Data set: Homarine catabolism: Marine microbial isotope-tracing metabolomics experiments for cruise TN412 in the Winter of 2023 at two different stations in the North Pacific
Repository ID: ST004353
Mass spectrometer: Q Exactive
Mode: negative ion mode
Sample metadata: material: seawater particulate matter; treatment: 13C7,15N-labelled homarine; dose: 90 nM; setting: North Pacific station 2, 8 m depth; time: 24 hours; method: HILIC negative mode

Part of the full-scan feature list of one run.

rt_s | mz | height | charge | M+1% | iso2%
664 | 123.948 | 6.9e4 | - | - | -
664 | 106.922 | 6.1e4 | - | - | -
664 | 108.919 | 5.3e4 | - | - | -
664 | 356.983 | 4.0e4 | - | - | -
664 | 838.006 | 3.8e4 | - | - | -
664 | 299.986 | 3.7e4 | - | - | -
664 | 354.986 | 3.4e4 | - | - | -
665 | 142.972 | 2.9e5 | - | - | -
665 | 195.976 | 2.4e5 | - | - | -
665 | 89.968 | 1.8e5 | - | - | -
665 | 197.973 | 1.2e5 | - | - | -
665 | 112.984 | 9.5e4 | - | - | -
665 | 125.945 | 6.9e4 | - | - | -
665 | 330.481 | 4.4e4 | - | - | -
665 | 76.987 | 4.3e4 | - | - | -
665 | 328.484 | 3.9e4 | - | - | -
666 | 184.007 | 1.7e5 | - | - | -
666 | 112.998 | 1.0e5 | - | - | -
666 | 301.983 | 6.1e4 | - | - | -
666 | 250.976 | 4.1e4 | - | - | -
666 | 91.966 | 3.7e4 | - | - | -
667 | 74.939 | 2.5e5 | - | - | -
667 | 114.919 | 1.5e5 | - | - | -
667 | 345.131 | 4.2e4 | - | - | -
667 | 63.991 | 3.9e4 | - | - | -
667 | 191.019 | 3.5e4 | - | - | -
668 | 117.018 | 6.7e4 | - | - | -
670 | 126.903 | 1.6e5 | - | - | -
670 | 148.863 | 1.3e5 | - | - | -
671 | 118.050 | 1.5e5 | - | - | -
671 | 286.107 | 1.5e5 | - | - | -
671 | 236.114 | 1.1e5 | - | - | -
671 | 188.879 | 8.6e4 | - | - | -
671 | 174.076 | 8.3e4 | - | - | -
671 | 179.093 | 6.3e4 | - | - | -
671 | 288.103 | 6.2e4 | - | - | -
671 | 286.912 | 5.0e4 | - | - | -
671 | 152.883 | 3.4e4 | - | - | -
672 | 208.934 | 1.8e5 | - | - | -
672 | 94.956 | 1.6e5 | - | - | -
672 | 159.905 | 1.5e5 | - | - | -
672 | 74.961 | 1.0e5 | - | - | -
672 | 61.115 | 1.0e5 | - | - | -
672 | 210.931 | 8.9e4 | - | - | -
672 | 108.936 | 8.6e4 | - | - | -
672 | 170.913 | 7.3e4 | - | - | -
672 | 168.916 | 7.1e4 | - | - | -
672 | 110.933 | 4.6e4 | - | - | -
672 | 215.033 | 4.5e4 | - | - | -
672 | 214.859 | 3.7e4 | - | - | -
672 | 162.842 | 3.4e4 | - | - | -
673 | 88.003 | 8.3e4 | - | - | -
673 | 132.867 | 6.7e4 | - | - | -
673 | 119.946 | 6.4e4 | - | - | -
673 | 135.894 | 6.0e4 | - | - | -
673 | 184.927 | 5.6e4 | - | - | -
673 | 93.960 | 5.5e4 | - | - | -
673 | 76.958 | 5.0e4 | - | - | -
674 | 172.829 | 2.1e5 | - | - | -
674 | 168.835 | 2.1e5 | - | - | -
674 | 150.950 | 8.7e4 | - | - | -
674 | 174.828 | 8.0e4 | - | - | -
674 | 190.942 | 5.0e4 | - | - | -
674 | 152.947 | 4.9e4 | - | - | -
674 | 166.927 | 3.6e4 | - | - | -
675 | 197.807 | 3.0e5 | - | - | -
675 | 164.835 | 2.9e5 | - | - | -
675 | 72.992 | 7.2e4 | - | - | -
675 | 61.027 | 6.6e4 | - | - | -
675 | 198.924 | 4.1e4 | - | - | -
676 | 61.017 | 2.2e5 | - | - | -
676 | 256.946 | 4.4e4 | - | - | -
676 | 148.112 | 3.6e4 | - | - | -
677 | 312.130 | 1.0e5 | - | - | -
677 | 87.008 | 9.7e4 | - | - | -
677 | 191.056 | 6.6e4 | - | - | -
677 | 139.050 | 4.3e4 | - | - | -
678 | 61.017 | 3.0e5 | - | - | -
678 | 211.912 | 5.2e4 | - | - | -
678 | 283.630 | 3.3e4 | - | - | -
680 | 195.810 | 2.0e5 | - | - | -
680 | 61.004 | 3.5e4 | - | - | -
681 | 122.035 | 1.9e5 | - | - | -
681 | 90.009 | 1.3e5 | - | - | -
681 | 76.987 | 6.1e4 | - | - | -
681 | 61.036 | 5.9e4 | - | - | -
682 | 61.001 | 2.1e5 | - | - | -
682 | 134.981 | 7.8e4 | - | - | -
683 | 73.028 | 1.6e5 | - | - | -
684 | 91.021 | 2.0e5 | - | - | -
684 | 85.028 | 1.8e5 | - | - | -
685 | 87.044 | 2.5e5 | - | - | -
685 | 164.835 | 1.9e5 | - | - | -
685 | 171.138 | 4.8e4 | - | - | -
685 | 101.034 | 3.6e4 | - | - | -
686 | 255.233 | 1.4e5 | - | - | -
686 | 115.039 | 1.2e5 | - | - | -
686 | 79.956 | 1.1e5 | - | - | -
686 | 142.962 | 4.0e4 | - | - | -
687 | 116.927 | 1.7e5 | - | - | -
687 | 162.067 | 1.4e5 | - | - | -
687 | 216.089 | 5.3e4 | - | - | -
687 | 127.050 | 5.0e4 | - | - | -
687 | 138.030 | 4.7e4 | - | - | -
687 | 104.024 | 4.6e4 | - | - | -
687 | 76.003 | 4.3e4 | - | - | -
687 | 116.006 | 4.2e4 | - | - | -
687 | 160.062 | 3.6e4 | - | - | -
687 | 72.008 | 3.4e4 | - | - | -
688 | 122.035 | 1.7e5 | - | - | -
688 | 119.060 | 5.3e4 | - | - | -
688 | 154.061 | 5.0e4 | - | - | -
688 | 125.006 | 3.5e4 | - | - | -
688 | 163.987 | 3.5e4 | - | - | -
688 | 200.094 | 3.4e4 | - | - | -
689 | 197.807 | 3.2e5 | - | - | -
689 | 199.805 | 1.9e5 | - | - | -
689 | 243.099 | 1.3e5 | - | - | -
689 | 130.027 | 4.1e4 | - | - | -
689 | 162.078 | 3.6e4 | - | - | -
689 | 135.067 | 3.4e4 | - | - | -
689 | 164.082 | 3.4e4 | - | - | -
690 | 122.966 | 4.5e4 | - | - | -
692 | 61.027 | 7.2e4 | - | - | -
692 | 144.975 | 3.4e4 | - | - | -
693 | 61.002 | 9.7e4 | - | - | -
694 | 88.039 | 2.8e5 | - | - | -
694 | 330.061 | 4.5e4 | - | - | -
695 | 197.021 | 1.1e5 | - | - | -
696 | 195.810 | 2.4e5 | - | - | -
696 | 246.930 | 4.7e4 | - | - | -
697 | 78.958 | 8.4e4 | - | - | -
697 | 164.046 | 3.9e4 | - | - | -
697 | 98.035 | 3.4e4 | - | - | -
698 | 81.045 | 2.2e5 | - | - | -
698 | 76.987 | 4.7e4 | - | - | -
699 | 256.095 | 1.2e5 | - | - | -
699 | 210.059 | 1.0e5 | - | - | -
699 | 120.019 | 6.0e4 | - | - | -
699 | 123.019 | 5.0e4 | - | - | -
699 | 242.080 | 4.5e4 | - | - | -
700 | 130.040 | 2.0e5 | - | - | -
700 | 171.067 | 1.5e5 | - | - | -
700 | 214.080 | 1.5e5 | - | - | -
700 | 138.066 | 9.1e4 | - | - | -
700 | 173.083 | 8.0e4 | - | - | -
700 | 172.062 | 6.8e4 | - | - | -
700 | 108.056 | 6.0e4 | - | - | -
700 | 170.996 | 5.8e4 | - | - | -
700 | 321.050 | 5.7e4 | - | - | -
700 | 190.073 | 4.8e4 | - | - | -
700 | 161.082 | 4.6e4 | - | - | -
700 | 237.002 | 4.6e4 | - | - | -
700 | 212.132 | 4.5e4 | - | - | -
700 | 150.937 | 4.5e4 | - | - | -
700 | 210.078 | 3.4e4 | - | - | -
701 | 101.023 | 9.2e4 | - | - | -
701 | 145.013 | 4.5e4 | - | - | -
701 | 87.019 | 4.2e4 | - | - | -
702 | 71.013 | 3.1e5 | - | - | -
702 | 95.975 | 1.3e5 | - | - | -
702 | 80.011 | 6.4e4 | - | - | -
702 | 211.912 | 5.9e4 | - | - | -
702 | 235.953 | 5.4e4 | - | - | -
702 | 288.909 | 3.4e4 | - | - | -
703 | 134.960 | 2.7e5 | 1 | 16 | 21
703 | 210.931 | 2.4e5 | - | - | -
703 | 173.957 | 1.6e5 | - | - | -
703 | 232.924 | 1.3e5 | - | - | -
703 | 174.954 | 1.2e5 | - | - | -
703 | 96.984 | 9.3e4 | - | - | -
703 | 286.912 | 9.2e4 | - | - | -
703 | 77.968 | 9.2e4 | - | - | -
703 | 209.934 | 5.5e4 | - | - | -
703 | 152.970 | 4.2e4 | - | - | -
704 | 78.966 | 1.1e5 | - | - | -
704 | 141.001 | 8.3e4 | - | - | -
704 | 61.027 | 7.7e4 | - | - | -
705 | 133.984 | 9.2e4 | - | - | -
705 | 155.946 | 8.3e4 | - | - | -
705 | 129.091 | 8.0e4 | - | - | -
706 | 84.008 | 8.3e4 | - | - | -
706 | 237.124 | 7.9e4 | - | - | -
706 | 171.138 | 4.9e4 | - | - | -
706 | 216.089 | 4.1e4 | - | - | -
706 | 95.060 | 3.4e4 | - | - | -
707 | 194.905 | 1.3e5 | - | - | -
707 | 133.059 | 5.1e4 | - | - | -
707 | 93.019 | 3.4e4 | - | - | -
708 | 138.032 | 1.0e5 | - | - | -
708 | 280.104 | 8.2e4 | - | - | -
709 | 68.013 | 3.2e5 | - | - | -
709 | 82.040 | 2.8e5 | - | - | -
709 | 66.008 | 2.0e5 | - | - | -
709 | 95.024 | 1.8e5 | - | - | -
709 | 122.035 | 1.7e5 | - | - | -
709 | 110.035 | 1.6e5 | - | - | -
709 | 65.997 | 1.6e5 | - | - | -
709 | 111.055 | 1.4e5 | - | - | -
709 | 84.019 | 9.9e4 | - | - | -
